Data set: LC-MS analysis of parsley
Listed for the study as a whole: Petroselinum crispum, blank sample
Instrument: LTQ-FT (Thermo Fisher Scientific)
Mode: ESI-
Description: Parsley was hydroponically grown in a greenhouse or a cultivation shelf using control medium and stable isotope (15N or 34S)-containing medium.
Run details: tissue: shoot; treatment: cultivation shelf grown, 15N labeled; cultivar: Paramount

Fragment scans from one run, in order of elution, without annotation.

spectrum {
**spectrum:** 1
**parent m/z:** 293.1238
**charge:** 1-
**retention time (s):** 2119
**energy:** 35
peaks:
130.9887: 100
113.0101: 5
173.0880: 5
233.1510: 5
100.9711: 4
142.9378: 4
88.9940: 3
118.8353: 3
124.9773: 3
178.9171: 2
161.0699: 2
}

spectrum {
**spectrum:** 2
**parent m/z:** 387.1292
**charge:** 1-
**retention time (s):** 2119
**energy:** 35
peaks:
293.1547: 100
183.0303: 19
341.1339: 5
233.1464: 3
225.0082: 3
124.9856: 3
148.9655: 2
}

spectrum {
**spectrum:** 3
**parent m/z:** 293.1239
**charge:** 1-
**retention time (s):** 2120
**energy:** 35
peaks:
131.0627: 100
173.0577: 8
112.9464: 7
88.8723: 6
118.9865: 4
142.9369: 4
101.0056: 4
233.1849: 3
124.9059: 3
84.9364: 2
179.1149: 2
}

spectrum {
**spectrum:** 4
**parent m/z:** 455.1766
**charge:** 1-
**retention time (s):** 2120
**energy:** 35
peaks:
437.2951: 100
279.1826: 75
395.3051: 72
409.2429: 44
175.0613: 40
293.2069: 31
393.3310: 28
161.0047: 24
337.1089: 21
157.0565: 15
335.0371: 11
275.1614: 9
130.9387: 9
375.3675: 7
143.0040: 6
361.0829: 6
367.1082: 5
178.9834: 5
425.2337: 4
173.1985: 4
262.9787: 4
129.0414: 4
323.2049: 4
412.3706: 3
419.2299: 3
249.0141: 3
348.2328: 3
411.3662: 3
261.0997: 2
321.3479: 2
365.2739: 2
}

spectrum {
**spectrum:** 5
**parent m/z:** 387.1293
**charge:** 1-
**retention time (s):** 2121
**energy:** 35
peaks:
293.1501: 100
183.0056: 23
341.2373: 6
233.0925: 4
167.9752: 4
225.0680: 3
148.9602: 3
}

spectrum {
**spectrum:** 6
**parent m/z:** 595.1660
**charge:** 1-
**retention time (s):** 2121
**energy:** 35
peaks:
355.2172: 100
475.1997: 86
385.2145: 84
415.2021: 30
505.2363: 29
356.2574: 27
457.1693: 24
476.2192: 23
386.2532: 22
487.2281: 17
577.2443: 16
416.2181: 9
506.2944: 9
458.2903: 7
488.3177: 6
578.3033: 6
559.2192: 4
397.2207: 3
445.2013: 2
469.3091: 2
}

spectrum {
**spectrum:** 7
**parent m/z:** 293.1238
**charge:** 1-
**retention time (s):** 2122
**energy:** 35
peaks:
130.9813: 100
112.9652: 6
173.0495: 6
100.9868: 4
233.1331: 4
118.9573: 4
88.9297: 3
142.9184: 3
179.0252: 3
160.8681: 2
}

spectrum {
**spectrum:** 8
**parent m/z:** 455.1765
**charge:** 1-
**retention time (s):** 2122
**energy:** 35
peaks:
437.2577: 100
395.1285: 75
279.2474: 52
175.0605: 41
409.2280: 40
293.2942: 31
393.3491: 25
160.9927: 22
419.2258: 16
337.1491: 15
156.8623: 14
275.2454: 10
411.3223: 7
364.1511: 6
379.1125: 6
357.4199: 6
220.9402: 5
375.2487: 5
335.3393: 4
366.3380: 4
223.0305: 3
383.3470: 3
210.8891: 3
377.2162: 3
}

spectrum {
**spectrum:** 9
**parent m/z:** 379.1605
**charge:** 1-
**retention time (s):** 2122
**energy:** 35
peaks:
217.1018: 100
148.9952: 59
171.0728: 41
247.0591: 41
190.9555: 25
160.9235: 18
131.0099: 16
155.1252: 14
199.0471: 11
178.9059: 10
293.2407: 9
232.9545: 8
288.9570: 8
127.0846: 8
319.1942: 8
250.9872: 8
118.8946: 7
361.1457: 6
220.9180: 6
142.9466: 6
311.1024: 5
125.0764: 5
112.9830: 4
215.1968: 4
188.9400: 4
206.8303: 3
281.0269: 3
332.7703: 2
}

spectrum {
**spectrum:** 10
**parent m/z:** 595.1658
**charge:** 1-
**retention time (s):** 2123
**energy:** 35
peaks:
355.1885: 100
475.1910: 85
385.1937: 81
505.2277: 30
415.2436: 26
356.2175: 22
386.1970: 21
457.2131: 21
476.2142: 20
577.1983: 17
487.2113: 17
416.2287: 8
506.3002: 7
458.2849: 6
578.2979: 5
488.3020: 5
559.2187: 3
367.2496: 3
397.1897: 2
469.3046: 2
445.2708: 2
}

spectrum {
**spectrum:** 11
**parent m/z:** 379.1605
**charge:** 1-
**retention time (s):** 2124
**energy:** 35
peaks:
217.1728: 100
148.9811: 68
247.0804: 41
171.0289: 36
190.9487: 26
130.9434: 17
199.1546: 16
179.0889: 16
161.0393: 16
361.3065: 12
293.1987: 12
233.1484: 11
142.9914: 9
250.9316: 9
124.9659: 9
155.1125: 9
112.9595: 8
215.0995: 8
318.7683: 7
127.0894: 7
220.7631: 7
333.2281: 6
319.3878: 5
281.0824: 5
288.9309: 3
118.9302: 3
229.0762: 2
180.9049: 2
}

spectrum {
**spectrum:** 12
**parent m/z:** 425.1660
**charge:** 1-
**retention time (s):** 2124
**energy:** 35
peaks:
407.2678: 100
249.0327: 66
408.3186: 41
365.1325: 38
174.9933: 35
366.2079: 20
156.8952: 17
379.1811: 16
363.1742: 16
161.0295: 15
307.2947: 9
128.9662: 9
250.2642: 9
388.9312: 6
293.2015: 6
390.2953: 6
308.2189: 5
349.2185: 4
289.1850: 4
134.0524: 4
319.1795: 4
263.1271: 3
157.9935: 3
345.1337: 3
158.9280: 2
337.2376: 2
382.2779: 2
}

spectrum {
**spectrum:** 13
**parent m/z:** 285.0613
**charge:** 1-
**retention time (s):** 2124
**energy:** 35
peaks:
152.9921: 100
}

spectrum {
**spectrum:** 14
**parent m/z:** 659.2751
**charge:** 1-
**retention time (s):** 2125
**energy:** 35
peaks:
641.2858: 100
483.2733: 93
649.7003: 28
599.3813: 12
321.3607: 11
615.3209: 9
335.1508: 8
597.3224: 6
623.4284: 5
530.3519: 5
465.4285: 5
497.3159: 5
553.5581: 4
650.3934: 4
598.7512: 4
529.3574: 4
579.3613: 3
275.2311: 3
523.4905: 2
}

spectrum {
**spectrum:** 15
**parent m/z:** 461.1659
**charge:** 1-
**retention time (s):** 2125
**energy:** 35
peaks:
415.1797: 100
179.0266: 58
363.3016: 9
164.0359: 4
443.2017: 3
161.0200: 3
417.0265: 3
146.0113: 3
235.1521: 2
}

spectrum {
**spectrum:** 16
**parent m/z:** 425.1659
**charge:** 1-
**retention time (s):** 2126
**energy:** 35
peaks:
379.2158: 100
407.1567: 2
}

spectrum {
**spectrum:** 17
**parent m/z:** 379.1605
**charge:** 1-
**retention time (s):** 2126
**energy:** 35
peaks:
149.0000: 100
217.1683: 62
247.1110: 43
170.9929: 39
191.0032: 27
130.9773: 20
178.9225: 19
160.9470: 14
220.9097: 13
127.0899: 11
250.9440: 11
112.9063: 9
118.8657: 8
155.0720: 8
142.9597: 8
199.1290: 7
293.1206: 7
319.2339: 7
124.9838: 6
361.4098: 6
233.1675: 6
360.6508: 4
333.2472: 4
215.0418: 2
137.0603: 2
318.3560: 2
259.2259: 2
}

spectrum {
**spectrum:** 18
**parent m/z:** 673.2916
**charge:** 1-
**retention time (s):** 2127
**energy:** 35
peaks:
575.2899: 100
293.2502: 22
553.2313: 10
455.3120: 10
473.4130: 3
511.2532: 2
}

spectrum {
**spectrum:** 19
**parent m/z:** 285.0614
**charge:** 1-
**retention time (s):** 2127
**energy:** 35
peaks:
152.9564: 100
108.9303: 3
}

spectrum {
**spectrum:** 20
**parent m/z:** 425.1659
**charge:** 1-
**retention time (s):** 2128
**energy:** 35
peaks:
379.2176: 100
}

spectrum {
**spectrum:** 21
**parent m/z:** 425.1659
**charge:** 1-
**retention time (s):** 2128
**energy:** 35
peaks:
380.3230: 100
249.1346: 16
407.1662: 11
379.2369: 10
175.0448: 9
408.2039: 8
365.2751: 4
363.2436: 3
294.2377: 3
250.0449: 3
293.2940: 3
366.1571: 3
388.8604: 2
}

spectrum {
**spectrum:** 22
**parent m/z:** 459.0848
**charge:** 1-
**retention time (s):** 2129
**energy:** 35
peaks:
213.0764: 100
199.0369: 24
361.2360: 21
441.1775: 11
163.0052: 11
412.3021: 8
244.9744: 7
164.0073: 7
180.9294: 5
415.2175: 3
440.1282: 3
343.1716: 2
301.1258: 2
}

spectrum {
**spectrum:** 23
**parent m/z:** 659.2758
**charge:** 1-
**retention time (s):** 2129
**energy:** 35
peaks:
641.5171: 100
483.3985: 95
649.6926: 87
640.8583: 43
482.4269: 17
321.2151: 16
529.4515: 15
599.2924: 14
465.2898: 13
335.1592: 13
530.3680: 10
650.6603: 9
615.3046: 9
623.3588: 7
579.4008: 5
464.3328: 5
562.9531: 4
275.1414: 4
449.8530: 4
547.5562: 4
497.1331: 4
611.6193: 3
541.0649: 3
553.4794: 3
628.9152: 3
481.3774: 3
596.6642: 3
571.4345: 2
503.2232: 2
}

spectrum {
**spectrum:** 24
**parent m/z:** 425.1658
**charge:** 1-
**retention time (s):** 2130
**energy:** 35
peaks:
379.2372: 100
}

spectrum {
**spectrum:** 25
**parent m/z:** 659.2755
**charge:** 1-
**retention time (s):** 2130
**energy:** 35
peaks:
641.4222: 100
483.3774: 78
649.6377: 67
640.7849: 22
482.5050: 18
529.3940: 16
321.2239: 13
650.4111: 9
335.2666: 7
615.4122: 6
530.4862: 6
623.4320: 5
481.4261: 5
597.3574: 5
465.4589: 4
598.7548: 4
579.5967: 4
599.4863: 4
523.4498: 3
275.0677: 3
497.3065: 3
503.3571: 3
563.3309: 3
553.4404: 2
562.4058: 2
547.4578: 2
}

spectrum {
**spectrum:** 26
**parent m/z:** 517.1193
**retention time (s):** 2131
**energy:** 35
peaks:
499.3632: 100
235.0980: 96
413.1209: 88
473.3876: 70
481.3447: 68
471.1548: 63
411.3548: 52
192.9655: 51
295.2633: 45
457.4010: 38
355.1010: 38
265.0936: 37
191.1772: 33
281.1917: 31
475.1548: 23
431.4540: 22
479.2283: 19
331.0869: 19
439.3386: 18
350.2463: 17
451.4412: 16
341.0985: 16
425.3654: 16
399.2020: 16
174.8857: 16
395.0931: 14
430.3663: 14
485.3375: 14
337.2383: 14
173.1664: 13
182.9967: 13
397.0695: 13
221.2712: 11
176.0038: 9
444.9881: 8
429.1011: 7
}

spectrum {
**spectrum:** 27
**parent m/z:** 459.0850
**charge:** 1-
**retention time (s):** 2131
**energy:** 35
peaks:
213.0340: 100
198.9364: 34
361.3036: 29
412.2627: 19
163.0358: 13
441.1380: 12
245.1932: 10
181.0093: 10
164.0539: 8
360.2123: 3
413.1621: 3
440.3534: 2
}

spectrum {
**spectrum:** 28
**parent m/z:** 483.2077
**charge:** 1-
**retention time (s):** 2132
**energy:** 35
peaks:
437.3438: 100
465.2233: 14
307.2290: 13
423.4225: 10
403.2356: 5
351.2582: 4
175.1028: 4
447.2764: 4
157.0113: 3
365.3401: 3
161.0741: 2
377.3673: 2
}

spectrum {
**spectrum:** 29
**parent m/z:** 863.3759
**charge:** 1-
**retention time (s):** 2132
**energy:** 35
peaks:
819.5457: 100
483.3201: 27
817.4725: 21
831.7939: 20
723.1120: 17
747.2468: 15
528.2374: 14
651.5003: 12
509.2990: 11
292.8312: 10
477.3913: 10
465.0215: 9
691.6942: 8
776.3745: 8
552.3049: 7
527.2930: 7
741.3223: 7
823.9812: 7
729.8217: 6
333.0127: 6
841.4510: 6
686.1825: 5
449.7877: 5
845.5178: 5
515.5486: 4
460.6620: 4
763.6866: 3
489.0809: 3
678.0436: 3
541.2598: 3
549.5344: 3
784.8074: 2
628.0302: 2
833.5714: 2
}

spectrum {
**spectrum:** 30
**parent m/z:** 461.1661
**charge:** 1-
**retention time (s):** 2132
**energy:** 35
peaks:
415.1044: 100
179.1010: 51
363.2515: 8
161.0353: 4
164.0317: 3
}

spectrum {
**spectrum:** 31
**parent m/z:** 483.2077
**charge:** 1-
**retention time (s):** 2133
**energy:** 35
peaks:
466.1927: 100
308.2460: 69
438.1107: 67
424.3229: 60
352.2988: 41
467.2416: 28
439.3166: 28
307.3264: 26
174.9273: 24
160.9662: 22
157.0569: 17
425.3675: 16
423.3064: 15
441.2703: 11
449.2888: 11
422.2202: 9
323.2640: 8
364.2357: 7
353.2699: 7
405.2543: 6
366.2897: 5
158.0749: 5
309.1980: 5
404.3949: 5
378.2667: 4
211.0764: 4
377.1740: 4
448.1151: 4
365.4442: 4
413.3068: 4
165.1055: 4
351.0921: 4
155.0476: 4
289.2972: 4
432.1265: 3
403.0444: 3
}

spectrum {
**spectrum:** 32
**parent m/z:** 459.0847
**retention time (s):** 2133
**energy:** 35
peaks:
213.0609: 100
199.0333: 33
361.1593: 33
163.1640: 17
412.4603: 15
441.1530: 11
180.9023: 8
245.1636: 7
163.9607: 6
413.1846: 4
411.4307: 4
327.0985: 4
415.2433: 3
301.1943: 3
360.0003: 2
234.1628: 2
}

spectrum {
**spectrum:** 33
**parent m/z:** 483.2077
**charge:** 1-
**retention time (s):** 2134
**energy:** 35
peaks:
437.3283: 100
307.2101: 20
423.1925: 16
465.2302: 13
351.2462: 7
403.2410: 5
175.0048: 4
157.0870: 3
439.3131: 2
}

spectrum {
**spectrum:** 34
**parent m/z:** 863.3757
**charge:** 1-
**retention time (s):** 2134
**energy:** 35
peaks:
819.4453: 100
375.2426: 36
831.5444: 27
799.1132: 20
481.0843: 19
817.4120: 17
379.3410: 16
822.2977: 14
485.3615: 14
365.1928: 12
483.3264: 12
555.6278: 12
544.4581: 10
693.1954: 9
610.2883: 9
387.2767: 9
431.1746: 9
745.4927: 8
703.5025: 8
761.6378: 7
830.1629: 6
826.0505: 6
845.1802: 6
577.4264: 5
832.2504: 5
432.4846: 5
684.3150: 4
771.7443: 4
617.0817: 4
773.5282: 4
482.1246: 4
408.2172: 4
321.1777: 4
425.2105: 4
341.2147: 4
569.4207: 3
}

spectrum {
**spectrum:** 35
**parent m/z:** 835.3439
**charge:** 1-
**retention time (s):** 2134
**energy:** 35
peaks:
749.6195: 100
817.4589: 89
455.4128: 72
791.4066: 66
816.4623: 62
773.4914: 50
697.4953: 46
804.5150: 42
459.2369: 36
789.2161: 35
674.9797: 35
657.5579: 31
658.4515: 30
771.2347: 27
727.2079: 25
611.4738: 21
242.7778: 21
483.3269: 19
317.2374: 18
503.2817: 18
815.3874: 14
654.9810: 14
775.3948: 13
558.0461: 12
799.1298: 12
670.6920: 11
679.1802: 11
693.2513: 10
233.2932: 10
659.6061: 10
481.0124: 10
640.6291: 10
672.3581: 10
755.2858: 9
786.3519: 9
440.3759: 9
}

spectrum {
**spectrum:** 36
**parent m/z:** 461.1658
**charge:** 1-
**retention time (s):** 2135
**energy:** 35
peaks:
415.2091: 100
179.1265: 54
363.3679: 4
146.0172: 3
164.0625: 3
161.0390: 2
}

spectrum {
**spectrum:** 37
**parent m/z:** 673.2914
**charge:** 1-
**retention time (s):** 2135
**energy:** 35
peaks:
576.2587: 100
294.2213: 10
630.2119: 7
656.3378: 7
456.4139: 7
293.0967: 5
628.1935: 4
438.2096: 4
554.2709: 3
528.0015: 3
508.2823: 3
474.0820: 3
657.2757: 3
540.1187: 2
450.3517: 2
}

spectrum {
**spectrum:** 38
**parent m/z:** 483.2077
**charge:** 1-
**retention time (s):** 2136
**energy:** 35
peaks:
437.3008: 100
307.3526: 33
465.3429: 22
423.2707: 18
351.3652: 14
174.9607: 13
447.3071: 6
403.3172: 4
365.1954: 4
160.9256: 4
157.0615: 4
439.4365: 3
347.1559: 3
298.9839: 3
449.4133: 3
288.9101: 2
}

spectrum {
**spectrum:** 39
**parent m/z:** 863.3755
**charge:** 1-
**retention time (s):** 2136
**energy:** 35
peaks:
819.4136: 100
831.6661: 77
483.5417: 59
816.6808: 58
733.5366: 41
637.5251: 35
481.7200: 35
776.7808: 27
822.4019: 24
765.6071: 20
306.1053: 18
845.4045: 18
549.0719: 17
731.2468: 17
614.5610: 16
688.1375: 14
545.6327: 13
728.5446: 13
832.7333: 13
773.3640: 13
732.3265: 13
827.5810: 13
554.4102: 12
475.4699: 12
445.1379: 10
777.5040: 10
377.4542: 10
329.1261: 10
809.4655: 10
601.1214: 9
833.4919: 9
611.1408: 9
649.6295: 9
348.2465: 9
293.1963: 9
719.1239: 8
}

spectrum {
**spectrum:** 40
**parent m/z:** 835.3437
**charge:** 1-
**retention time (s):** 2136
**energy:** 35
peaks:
817.3550: 100
749.3081: 91
455.1355: 69
702.3766: 53
791.4467: 40
673.3682: 28
464.6980: 26
533.6852: 26
772.7158: 26
773.5552: 23
695.5593: 23
657.1890: 21
463.7344: 19
705.2919: 18
770.3950: 18
493.2303: 16
482.8616: 15
501.2409: 15
672.4716: 14
805.4064: 14
701.2283: 13
456.4375: 13
483.5490: 13
790.4930: 13
815.5192: 12
457.1002: 12
670.3863: 12
383.2036: 12
649.0381: 11
479.4172: 11
480.0192: 10
541.3552: 10
510.4222: 10
419.1065: 10
742.8763: 9
259.3181: 9
}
